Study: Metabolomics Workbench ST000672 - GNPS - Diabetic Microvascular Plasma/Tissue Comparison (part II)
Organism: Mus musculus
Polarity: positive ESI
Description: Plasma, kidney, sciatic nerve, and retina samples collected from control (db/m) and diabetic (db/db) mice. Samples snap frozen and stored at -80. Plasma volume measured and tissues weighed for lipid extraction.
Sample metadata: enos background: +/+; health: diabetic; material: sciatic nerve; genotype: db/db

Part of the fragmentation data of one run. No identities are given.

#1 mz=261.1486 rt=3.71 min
m=88.109;h=4
m=98.976;h=100
m=98.993;h=14
m=99.980;h=20
m=140.000;h=17
m=140.008;h=28
m=141.007;h=50
m=141.042;h=11
m=158.998;h=25
m=159.025;h=10
m=159.996;h=23
m=160.040;h=31
m=200.060;h=17
m=201.023;h=15
m=201.066;h=28
m=219.143;h=3
m=220.090;h=3

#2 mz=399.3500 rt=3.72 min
m=57.071;h=5
m=81.073;h=5
m=88.114;h=22
m=102.132;h=7
m=111.042;h=4
m=125.000;h=14
m=175.015;h=15
m=180.982;h=19
m=190.944;h=7
m=199.076;h=69
m=256.962;h=28
m=278.937;h=9
m=287.206;h=6
m=299.164;h=100
m=338.970;h=95
m=381.306;h=16
m=381.330;h=24

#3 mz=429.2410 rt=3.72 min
m=59.059;h=1
m=88.114;h=5
m=89.058;h=1
m=309.049;h=1
m=383.327;h=2
m=429.239;h=100

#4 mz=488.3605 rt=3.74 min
m=88.085;h=1
m=88.112;h=7
m=88.123;h=1
m=97.071;h=1
m=121.060;h=1
m=133.085;h=4
m=165.088;h=3
m=277.208;h=1
m=277.219;h=2
m=321.231;h=2
m=359.206;h=20
m=391.334;h=5
m=445.281;h=1
m=453.357;h=4
m=471.330;h=22
m=471.389;h=3
m=488.365;h=100

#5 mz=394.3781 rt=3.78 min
m=59.063;h=78
m=71.089;h=6
m=88.113;h=8
m=100.110;h=6
m=149.023;h=76
m=150.027;h=75
m=151.029;h=95
m=152.032;h=39
m=168.037;h=16
m=169.040;h=13
m=195.126;h=18
m=240.170;h=6
m=281.165;h=7
m=282.165;h=11
m=293.220;h=6
m=311.124;h=8
m=311.168;h=6
m=349.335;h=9
m=359.216;h=8
m=377.265;h=33
m=377.328;h=45
m=394.377;h=100

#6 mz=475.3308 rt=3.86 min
m=215.131;h=3
m=243.162;h=5
m=258.185;h=100
m=295.191;h=3
m=402.335;h=6
m=475.333;h=31

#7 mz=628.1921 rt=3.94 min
m=149.041;h=3
m=207.036;h=5
m=223.056;h=6
m=223.068;h=19
m=238.164;h=4
m=267.001;h=25
m=268.975;h=3
m=281.049;h=11
m=281.072;h=5
m=297.071;h=4
m=341.016;h=22
m=355.072;h=100
m=371.104;h=73
m=371.131;h=8
m=429.088;h=13
m=429.107;h=8
m=445.108;h=12
m=445.121;h=17
m=445.145;h=9
m=568.136;h=4
m=593.164;h=14
m=628.197;h=73

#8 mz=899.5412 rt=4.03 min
m=891.377;h=100
m=892.353;h=5
m=892.383;h=7
m=899.543;h=4

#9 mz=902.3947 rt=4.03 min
m=649.208;h=6
m=689.240;h=7
m=767.285;h=15
m=807.317;h=12
m=885.362;h=100
m=887.080;h=3
m=887.316;h=6
m=887.762;h=3
m=902.388;h=13

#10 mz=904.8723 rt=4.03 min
m=767.285;h=4
m=769.294;h=8
m=809.322;h=6
m=885.363;h=39
m=886.366;h=11
m=887.371;h=100
m=888.374;h=37
m=889.379;h=3
m=904.865;h=11

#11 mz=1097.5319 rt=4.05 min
m=767.292;h=3
m=885.367;h=100
m=886.365;h=15
m=902.393;h=21
m=1097.526;h=3

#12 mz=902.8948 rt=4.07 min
m=649.210;h=3
m=689.242;h=4
m=767.289;h=10
m=768.292;h=6
m=807.320;h=7
m=808.323;h=5
m=885.365;h=100
m=886.367;h=85
m=902.895;h=4

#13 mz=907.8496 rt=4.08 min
m=886.370;h=4
m=890.378;h=6
m=904.447;h=5
m=907.844;h=100

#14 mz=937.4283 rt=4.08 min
m=767.290;h=6
m=885.365;h=100
m=886.373;h=5
m=902.394;h=14
m=937.415;h=4
m=937.440;h=4

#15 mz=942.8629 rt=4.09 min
m=59.063;h=7
m=552.403;h=7
m=649.213;h=4
m=767.279;h=3
m=885.360;h=50
m=904.339;h=100
m=904.842;h=14
m=909.328;h=4
m=940.398;h=4
m=942.857;h=73

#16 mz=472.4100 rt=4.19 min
m=59.063;h=20
m=88.114;h=6
m=102.129;h=19
m=301.145;h=3
m=315.183;h=11
m=351.259;h=12
m=352.259;h=52
m=412.289;h=14
m=412.386;h=13
m=413.266;h=40
m=414.269;h=80
m=427.308;h=9
m=457.283;h=31
m=472.412;h=100

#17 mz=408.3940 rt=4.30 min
m=149.024;h=100
m=167.034;h=13
m=279.159;h=10
m=391.285;h=53

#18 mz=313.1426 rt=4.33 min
m=91.056;h=69
m=121.027;h=4
m=121.038;h=3
m=149.024;h=100
m=170.083;h=5
m=205.084;h=24
m=239.069;h=4
m=254.132;h=4
m=296.186;h=10
m=313.145;h=61

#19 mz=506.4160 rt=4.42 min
m=88.114;h=100
m=102.131;h=25
m=115.091;h=6
m=116.105;h=15
m=116.145;h=66
m=240.965;h=6
m=360.319;h=15
m=377.205;h=11
m=405.219;h=16
m=447.354;h=4
m=453.211;h=8
m=471.236;h=13
m=471.354;h=8
m=488.419;h=13
m=489.208;h=4
m=489.291;h=17

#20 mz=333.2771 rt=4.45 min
m=67.061;h=1
m=88.116;h=7
m=95.084;h=12
m=151.148;h=4
m=176.989;h=12
m=194.903;h=4
m=194.912;h=6
m=214.956;h=9
m=255.001;h=2
m=291.119;h=5
m=333.277;h=100

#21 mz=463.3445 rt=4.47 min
m=58.070;h=2
m=88.118;h=2
m=95.083;h=1
m=123.119;h=3
m=342.014;h=2
m=364.346;h=2
m=380.199;h=2
m=390.377;h=23
m=428.252;h=8
m=430.080;h=2
m=446.116;h=9
m=446.435;h=9
m=463.343;h=100

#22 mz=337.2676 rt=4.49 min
m=85.037;h=4
m=152.046;h=5
m=201.043;h=18
m=254.144;h=61
m=279.088;h=100
m=295.221;h=7
m=337.271;h=86

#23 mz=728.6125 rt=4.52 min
m=113.132;h=3
m=149.023;h=33
m=167.033;h=10
m=261.150;h=3
m=279.159;h=13
m=339.291;h=10
m=390.282;h=4
m=391.285;h=100

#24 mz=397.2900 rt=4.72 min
m=59.068;h=1
m=60.084;h=2
m=88.113;h=2
m=147.116;h=2
m=155.032;h=12
m=173.043;h=16
m=216.933;h=2
m=250.230;h=2
m=256.961;h=6
m=276.943;h=8
m=285.172;h=13
m=310.174;h=4
m=338.977;h=2
m=397.296;h=100

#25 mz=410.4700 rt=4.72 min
m=88.116;h=1
m=113.143;h=1
m=149.023;h=10
m=150.027;h=9
m=150.067;h=1
m=151.029;h=5
m=151.079;h=2
m=168.037;h=1
m=169.037;h=1
m=183.097;h=1
m=189.089;h=1
m=228.264;h=1
m=228.276;h=2
m=323.199;h=1
m=323.218;h=1
m=336.326;h=2
m=392.192;h=1
m=393.258;h=2
m=393.289;h=11
m=393.322;h=2
m=393.385;h=8
m=410.470;h=100

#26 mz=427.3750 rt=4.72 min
m=59.060;h=20
m=88.114;h=67
m=100.116;h=16
m=101.079;h=16
m=102.126;h=21
m=111.053;h=39
m=139.113;h=6
m=149.094;h=13
m=159.068;h=13
m=185.117;h=100
m=315.169;h=37
m=340.193;h=19
m=409.373;h=11

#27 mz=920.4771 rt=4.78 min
m=503.190;h=6
m=505.200;h=72
m=833.384;h=2
m=833.437;h=30
m=920.475;h=100

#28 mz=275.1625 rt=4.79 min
m=71.945;h=7
m=88.115;h=31
m=89.033;h=10
m=98.978;h=71
m=104.072;h=6
m=113.949;h=87
m=128.958;h=9
m=131.965;h=5
m=154.977;h=100
m=155.974;h=14
m=156.000;h=10
m=174.004;h=18
m=174.031;h=18
m=191.091;h=14
m=196.939;h=38
m=214.953;h=28
m=215.034;h=29
m=215.059;h=12
m=216.140;h=24
m=256.958;h=69
m=256.970;h=17
m=275.162;h=5

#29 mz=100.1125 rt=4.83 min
m=53.042;h=5
m=55.057;h=100
m=58.066;h=3
m=83.088;h=77
m=100.115;h=85

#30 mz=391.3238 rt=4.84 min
m=71.087;h=3
m=149.023;h=100
m=167.034;h=13
m=279.160;h=7
